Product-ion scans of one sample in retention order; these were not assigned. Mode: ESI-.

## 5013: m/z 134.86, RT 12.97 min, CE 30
(55.13, 0.03)  (58.64, 0.03)  (70.25, 0.03)  (84.36, 0.03)  (120.17, 0.03)  (134.86, 1.00)

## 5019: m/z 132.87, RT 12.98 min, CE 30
(62.96, 0.04)  (73.48, 0.04)  (85.27, 0.04)  (110.11, 0.04)  (115.02, 0.04)  (118.59, 0.03)  (132.87, 1.00)

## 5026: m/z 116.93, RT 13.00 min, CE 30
(50.97, 0.03)  (60.38, 0.02)  (79.36, 0.03)  (80.35, 0.02)  (83.56, 0.02)  (92.02, 0.02)  (99.93, 0.28)  (116.93, 1.00)

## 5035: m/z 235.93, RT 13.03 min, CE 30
(75.75, 0.40)  (78.60, 0.41)  (103.84, 0.36)  (103.92, 1.00)  (211.35, 0.55)

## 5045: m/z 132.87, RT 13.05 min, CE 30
(58.09, 0.04)  (63.83, 0.04)  (77.08, 0.04)  (95.71, 0.04)  (99.69, 0.04)  (99.88, 0.04)  (112.51, 0.04)  (127.43, 0.04)  (132.87, 1.00)

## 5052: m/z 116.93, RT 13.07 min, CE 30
(58.11, 0.03)  (71.51, 0.02)  (88.50, 0.03)  (99.93, 0.26)  (116.93, 1.00)

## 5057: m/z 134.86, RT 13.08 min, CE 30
(50.19, 0.03)  (55.32, 0.03)  (79.33, 0.03)  (81.20, 0.03)  (83.89, 0.03)  (134.86, 1.00)

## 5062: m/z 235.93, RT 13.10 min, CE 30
(54.97, 0.37)  (66.36, 0.40)  (67.22, 0.40)  (103.92, 1.00)  (121.65, 0.45)  (164.40, 0.42)  (170.42, 0.52)  (211.35, 0.54)

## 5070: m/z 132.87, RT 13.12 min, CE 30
(60.82, 0.04)  (63.29, 0.03)  (66.75, 0.04)  (78.81, 0.04)  (80.66, 0.04)  (84.15, 0.04)  (114.09, 0.03)  (132.87, 1.00)

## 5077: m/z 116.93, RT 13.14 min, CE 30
(52.29, 0.02)  (55.99, 0.02)  (62.73, 0.02)  (81.89, 0.02)  (99.93, 0.25)  (116.93, 1.00)

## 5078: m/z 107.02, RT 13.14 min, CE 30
(62.10, 0.10)  (65.01, 0.35)  (65.69, 0.10)  (66.00, 1.00)  (84.43, 0.08)  (107.02, 0.25)

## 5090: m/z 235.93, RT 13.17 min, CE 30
(55.57, 0.40)  (76.42, 0.56)  (78.67, 0.58)  (79.62, 0.59)  (80.48, 0.43)  (87.93, 0.71)  (103.92, 1.00)  (146.94, 0.70)  (213.67, 0.54)

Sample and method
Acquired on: Thermo Q Exactive HF hybrid Orbitrap
Study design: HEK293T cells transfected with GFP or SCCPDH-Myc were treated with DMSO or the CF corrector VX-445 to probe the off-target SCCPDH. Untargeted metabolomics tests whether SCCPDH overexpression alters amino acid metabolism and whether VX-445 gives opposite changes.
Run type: pooled QC
Sample: material: HEK cells; chromatography: HILIC; XBridge BEH Amide (100 x 2.1mm,2.5um)
Project: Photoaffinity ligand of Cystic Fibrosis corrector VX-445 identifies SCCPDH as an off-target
